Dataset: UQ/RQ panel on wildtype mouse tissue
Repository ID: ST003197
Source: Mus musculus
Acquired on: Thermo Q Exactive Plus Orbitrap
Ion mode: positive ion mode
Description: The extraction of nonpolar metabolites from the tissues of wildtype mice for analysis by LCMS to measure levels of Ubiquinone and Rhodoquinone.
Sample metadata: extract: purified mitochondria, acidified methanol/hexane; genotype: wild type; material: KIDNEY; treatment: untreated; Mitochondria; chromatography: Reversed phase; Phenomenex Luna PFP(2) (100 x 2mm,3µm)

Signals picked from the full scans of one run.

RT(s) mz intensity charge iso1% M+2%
45 831.571 3.3e5 - - -
45 798.537 2.4e5 - - -
45 856.538 2.3e5 - - -
46 909.543 3.2e5 - - -
46 788.626 1.8e5 - - -
46 790.536 1.2e6 1 50 -
49 788.615 2.3e5 - - -
50 788.626 1.8e5 - - -
52 788.619 2.0e5 - - -
53 788.612 2.4e5 - - -
53 811.639 3.0e5 - - -
54 751.516 2.2e5 - - -
54 752.533 2.3e5 - - -
56 811.644 3.1e5 - - -
56 776.558 3.3e6 - - -
56 836.553 5.4e5 - - -
57 664.462 1.9e5 - - -
58 811.620 3.1e5 - - -
59 777.561 1.6e6 - - -
59 836.555 5.1e5 - - -
59 620.436 2.2e5 1 36 8
63 836.555 5.2e5 - - -
63 811.620 2.9e5 - - -
67 856.549 2.0e5 - - -
67 836.555 5.3e5 - - -
68 788.613 2.3e5 - - -
71 788.565 1.7e5 - - -
73 811.621 2.8e5 - - -
76 856.563 2.0e5 - - -
79 811.644 2.6e5 - - -
82 788.563 1.7e5 - - -
87 788.563 1.9e5 - - -
89 788.560 1.9e5 - - -
90 788.611 1.9e5 - - -
91 788.626 1.7e5 - - -
93 746.563 4.1e5 - - -
94 811.621 2.7e5 - - -
96 745.558 1.3e6 - - -
96 788.613 1.9e5 - - -
97 604.536 1.7e5 - - -
107 809.585 1.8e5 - - -
109 788.614 1.8e5 - - -
109 764.562 2.1e5 - - -
109 809.603 2.1e5 - - -
109 744.554 2.7e6 - - -
110 837.531 3.0e5 - - -
110 788.612 1.8e5 - - -
110 764.543 2.3e5 - - -
112 630.551 2.8e5 - - -
112 764.561 2.1e5 - - -
114 837.531 3.1e5 - - -
115 809.604 2.0e5 - - -
117 837.558 2.9e5 - - -
118 837.558 2.9e5 - - -
118 764.543 2.5e5 - - -
119 906.608 5.1e5 - - -
119 788.612 1.8e5 - - -
120 837.531 3.2e5 - - -
121 809.603 2.0e5 - - -
121 764.562 2.4e5 - - -
122 889.578 2.9e5 - - -
123 907.615 2.3e5 - - -
124 788.560 1.9e5 - - -
125 788.612 2.2e5 - - -
129 788.611 1.9e5 - - -
130 788.562 2.1e5 - - -
133 762.603 2.2e5 - - -
133 809.599 3.1e5 - - -
133 702.544 4.6e5 - - -
133 814.563 1.1e6 1 48 -
133 780.554 5.5e5 1 50 -
133 764.545 3.2e5 1 50 -
133 788.610 2.5e5 - - -
133 856.584 5.8e5 1 56 21
133 878.624 2.0e5 1 62 -
135 837.559 3.3e5 - - -
136 752.559 2.5e6 1 48 -
139 809.584 1.7e5 - - -
140 809.601 1.7e5 - - -
142 764.543 2.0e5 - - -
143 764.560 1.9e5 - - -
144 764.543 2.0e5 - - -
144 809.585 1.7e5 - - -
147 764.542 1.9e5 - - -
150 764.541 1.9e5 - - -
152 764.561 1.8e5 1 47 -
155 764.542 2.0e5 - - -
157 837.532 3.4e5 - - -
159 837.560 3.2e5 - - -
159 764.544 2.5e5 - - -
160 856.583 6.8e5 - - -
160 788.611 2.9e5 - - -
160 774.534 2.0e5 - - -
160 836.584 9.5e5 - - -
160 619.499 1.7e5 - - -
161 857.586 3.8e5 - - -
161 758.224 2.0e5 - - -
161 764.545 2.7e5 1 49 -
163 764.543 2.0e5 - - -
170 837.532 3.5e5 - - -
174 837.558 3.5e5 - - -
174 784.597 7.7e5 - - -
175 837.559 3.2e5 - - -
175 764.560 1.8e5 - - -
178 784.581 5.9e5 - - -
229 812.534 1.7e6 - - -
231 812.552 1.7e6 - - -
233 838.543 3.1e5 - - -
236 860.613 1.7e5 1 57 -
236 828.550 2.3e6 1 54 27
236 756.552 1.4e6 1 46 -
236 856.581 6.9e5 1 48 26
236 815.567 4.6e5 - - -
236 766.554 4.3e5 1 46 -
236 840.572 2.5e5 1 50 -
236 854.570 1.9e5 1 54 -
237 806.569 3.4e7 1 50 19
237 734.569 1.9e7 1 46 12
237 760.585 1.2e7 1 46 9
237 810.600 1.1e7 1 50 20
237 792.589 1.1e7 1 51 30
237 834.599 9.9e6 1 52 19
237 782.569 9.8e6 1 49 26
237 786.601 6.4e6 1 44 12
237 832.582 3.3e6 1 52 -
237 820.619 3.1e6 1 50 17
237 758.569 2.4e6 1 44 -
237 818.604 2.2e6 1 52 -
237 816.579 8.3e5 1 52 -
237 804.554 6.4e5 1 49 -
237 746.601 5.3e5 1 41 -
237 720.590 4.7e5 1 44 -
237 772.588 3.5e5 1 36 -
237 701.560 3.3e5 - - -
237 764.617 3.0e5 1 50 -
237 842.600 2.3e5 1 54 -
237 924.742 2.3e5 1 64 -
237 718.575 2.3e5 1 66 -
237 774.605 2.1e5 1 53 -
237 873.712 1.9e5 - - -
238 778.574 8.5e5 1 51 62
238 801.685 1.7e5 1 55 -
238 813.678 1.9e6 1 54 -
238 706.532 2.0e5 1 43 -
239 732.554 3.0e5 1 49 -
239 799.673 2.0e5 - - -
239 730.573 1.8e5 - - -
239 728.560 4.4e5 1 50 -
240 763.500 1.3e6 - - -
240 754.569 4.1e5 1 38 -
240 748.603 1.8e5 - - -
240 762.487 2.5e6 - - -
240 764.522 4.3e5 1 31 -
241 703.569 4.3e5 1 39 12
241 872.711 3.3e5 - - -
242 900.739 1.5e6 1 57 17
242 898.727 5.0e5 1 62 -
242 874.725 3.8e5 1 51 -
242 926.757 5.1e5 1 66 -
242 837.604 5.1e5 1 33 -
244 738.505 2.7e6 1 47 15
246 788.516 3.1e6 1 49 -
246 628.195 1.3e6 1 55 44
246 722.502 1.7e5 - - -
247 764.516 3.1e5 1 45 -
247 766.536 2.1e5 - - -
248 986.715 3.7e5 1 64 23
248 648.389 1.9e5 1 46 -
249 968.697 1.7e5 1 61 -
250 672.521 2.1e5 1 43 -
250 628.497 1.8e5 - - -
250 708.489 1.9e5 1 48 -
252 970.720 2.8e5 1 62 -
254 764.531 1.8e5 - - -
254 934.564 2.3e5 1 60 -
254 632.987 1.9e5 - - -
255 702.215 1.3e6 1 65 54
255 632.395 8.7e5 - - -
255 615.369 6.2e5 1 45 10
255 607.390 2.6e5 1 46 -
257 962.630 2.5e5 1 77 -
258 656.512 1.8e5 1 52 -
259 719.547 3.4e5 2 74 -
259 603.458 1.8e5 1 43 -
260 690.527 3.2e5 2 80 -
260 661.507 3.0e5 2 72 -
260 632.485 2.6e5 1 40 -
260 749.070 2.4e5 - - -
260 988.732 2.0e5 1 65 -
260 710.493 1.7e5 - - -
260 641.367 3.1e5 - - -
260 685.392 3.0e5 - - -
260 647.419 2.4e5 - - -
260 620.436 2.1e5 - - -
262 695.443 4.4e5 - - -
262 777.587 2.8e5 2 86 -
262 830.648 2.1e5 1 59 -
262 696.474 1.6e6 1 46 -
262 724.504 4.9e5 1 50 -
263 679.449 3.0e6 - - -
263 776.233 1.2e6 1 72 59
263 972.736 5.4e5 1 60 -
263 807.111 1.9e5 1 37 15
263 748.569 3.3e5 1 48 -
263 753.542 2.6e5 1 49 -
263 835.616 2.2e5 - - -
268 647.423 2.1e6 1 46 -
268 726.481 2.3e5 - - -
268 650.406 3.8e5 1 23 -
268 694.458 3.2e5 1 50 14
270 666.424 1.7e5 - - -
270 850.253 3.2e5 1 81 73
271 888.636 3.5e5 1 59 26
271 672.539 3.1e5 1 46 -
271 632.526 2.9e5 - - -
271 710.568 1.9e5 - - -
271 792.581 2.3e6 1 51 -
271 996.731 5.8e5 1 47 18
271 994.717 5.2e5 1 58 -
271 677.499 2.2e5 - - -
271 615.584 1.8e5 1 52 -
271 604.604 1.6e5 - - -
271 868.695 1.6e5 - - -
272 806.565 9.1e6 1 52 22
272 832.668 8.1e6 1 53 -
272 734.570 5.2e6 1 46 12
272 760.585 4.0e6 1 47 -
272 782.568 3.8e6 1 49 -
272 788.517 3.7e6 1 51 21
272 834.587 3.0e6 1 62 -
272 738.506 2.9e6 1 44 17
272 764.520 2.2e6 1 49 18
272 786.598 2.1e6 1 49 -
272 768.553 1.4e6 1 47 -
272 630.620 1.4e6 1 43 21
272 900.744 1.3e6 1 55 -
272 820.627 1.0e6 1 52 34
272 784.670 1.0e6 1 39 -
272 974.749 1.0e6 1 61 -
272 752.556 7.6e5 1 53 38
272 818.602 7.3e5 1 59 -
272 758.570 6.6e5 1 56 -
272 972.736 6.6e5 1 63 -
272 679.460 6.3e5 - - -
272 648.630 6.1e5 1 48 26
272 813.676 5.3e5 - - -
272 814.691 5.3e5 1 51 -
272 766.657 4.9e5 - - -
272 776.555 4.8e5 1 50 -
272 926.761 4.7e5 1 59 21
272 778.567 4.5e5 1 46 -
272 898.732 4.4e5 1 60 -
272 781.577 4.4e5 - - -
272 728.562 3.8e5 1 54 47
272 872.717 3.0e5 1 57 -
272 956.733 2.9e5 1 60 -
272 613.480 2.9e5 1 47 -
272 714.501 2.8e5 - - -
272 603.536 2.6e5 - - -
272 800.670 2.5e5 1 68 -
272 924.757 2.2e5 1 59 -
272 826.684 2.0e5 1 55 -
272 647.500 2.0e5 1 51 -
272 651.532 1.9e5 - - -
272 750.516 1.9e5 - - -
272 601.520 1.9e5 1 34 -
272 720.591 1.9e5 - - -
272 988.730 1.8e5 1 70 97
272 763.516 1.7e5 - - -
273 658.541 6.4e6 1 46 15
273 663.497 3.7e6 - - -
273 641.514 3.3e6 - - -
273 617.514 1.5e6 1 46 -
273 684.554 1.5e6 1 53 -
273 639.495 8.0e5 1 40 -
273 689.508 7.1e5 1 52 -
273 623.503 6.6e5 1 43 -
273 667.529 6.1e5 1 48 20
273 665.506 5.1e5 - - -
273 762.608 4.6e5 - - -
273 668.652 4.4e5 1 47 -
273 875.745 2.1e5 - - -
273 771.584 1.9e5 - - -
273 810.587 1.9e6 - - -
273 634.540 1.4e6 1 46 -
273 744.573 6.9e5 1 50 -
273 812.609 6.4e5 - - -
273 691.517 6.0e5 1 50 -
273 852.694 5.7e5 1 54 20
273 608.522 3.4e5 1 51 -
273 732.548 1.7e5 1 65 -
274 607.392 1.1e6 1 43 9
274 937.813 4.4e5 1 60 -
274 652.448 2.9e5 - - -
274 705.522 2.6e5 1 56 -
274 856.644 2.3e5 - - -
274 610.614 1.7e5 - - -
274 686.564 1.2e6 1 50 -
274 932.868 7.1e5 1 66 -
274 700.574 4.7e5 1 53 -
274 624.417 4.4e5 - - -
274 936.753 1.7e5 - - -
274 934.887 1.7e5 - - -
275 714.595 2.9e5 1 49 -
275 772.602 1.7e5 1 55 -
276 679.450 3.1e5 - - -
276 696.475 2.6e5 1 48 -
277 618.586 2.1e5 1 47 -
277 718.537 1.9e5 - - -
277 939.826 5.7e5 1 65 21
277 693.540 3.0e5 1 51 -
277 961.804 2.6e5 1 62 -
278 644.599 1.5e6 1 47 13
278 647.460 1.1e6 1 47 12
278 626.589 1.0e6 1 45 14
280 851.608 3.7e5 - - -
280 610.531 2.3e5 1 45 -
280 615.494 2.1e5 - - -
280 719.541 1.8e5 1 41 -
281 806.569 2.8e6 1 53 20
281 792.589 1.3e6 1 57 28
281 810.597 1.3e6 1 58 -
281 734.568 1.2e6 1 45 -
281 782.568 1.2e6 1 49 23
281 760.586 1.0e6 1 48 -
281 820.621 4.6e5 1 53 -
281 818.604 3.2e5 1 57 -
281 900.744 2.9e5 1 59 -
281 832.572 2.9e5 - - -
281 687.580 2.4e5 - - -
281 846.662 2.1e5 - - -
281 691.524 2.1e5 - - -
281 714.598 1.7e5 - - -
282 834.679 5.4e5 - - -
282 924.269 4.7e5 1 86 87
283 623.385 9.1e5 1 44 10
283 696.475 1.9e5 - - -
283 750.521 1.1e6 1 51 28
283 722.515 4.2e5 - - -
283 729.419 2.5e5 - - -
283 620.439 1.6e5 1 36 -
284 708.510 1.3e7 1 48 13
284 736.541 5.1e6 1 51 15
284 812.707 4.9e5 1 57 -
284 836.566 4.0e5 1 59 26
284 975.767 2.5e5 1 66 27
285 663.454 1.0e8 1 46 11
285 680.479 3.6e7 1 47 12
285 607.391 3.4e6 1 45 8
285 685.434 2.6e6 1 49 12
285 701.408 1.5e6 1 45 16
285 663.220 7.4e5 1 46 9
285 663.688 6.7e5 1 46 -
285 762.558 5.4e5 1 64 -
285 734.565 3.8e5 - - -
285 663.756 2.5e5 1 41 -
285 663.153 2.3e5 1 49 -
285 680.724 2.1e5 1 58 -
285 680.234 2.1e5 1 55 -
285 807.402 1.8e5 - - -
285 726.459 5.6e5 1 54 11
285 721.503 1.9e5 - - -
286 731.490 8.6e5 1 49 -
286 849.593 2.1e5 1 58 -
287 862.648 3.8e5 - - -
287 844.643 3.7e5 1 56 26
287 900.638 3.7e5 - - -
287 867.599 2.6e5 - - -
288 679.449 4.2e5 - - -
289 646.614 1.1e7 1 47 12
289 628.603 7.6e6 1 47 12
289 666.640 5.1e5 1 43 -
289 610.598 3.2e5 1 48 -
289 739.509 2.2e5 - - -
289 684.572 1.9e5 1 45 -
289 668.594 2.8e6 1 49 11
291 620.598 4.7e6 1 45 11
291 602.588 3.7e6 1 44 10
291 642.581 9.4e5 1 45 10
291 833.594 2.8e5 - - -
291 704.582 2.5e5 1 51 -
291 640.626 2.4e5 1 45 -
291 828.663 2.9e5 1 68 39
295 790.662 3.2e5 1 53 -
295 764.645 3.1e5 1 51 19
295 603.524 1.8e5 - - -
295 769.587 1.7e5 1 63 -
296 811.619 4.2e5 1 61 21
296 660.623 3.3e5 1 47 16
296 860.677 1.9e5 1 64 -
296 865.627 1.9e5 1 56 -
296 642.619 1.6e5 1 46 16
297 610.626 7.3e5 1 42 -
297 794.611 2.7e5 - - -
297 814.638 5.4e5 1 61 24
297 819.589 2.3e5 1 70 -
297 638.662 1.7e5 1 43 -
299 634.614 2.8e6 1 46 12
299 616.603 1.8e6 1 46 11
299 656.597 3.0e5 1 51 11
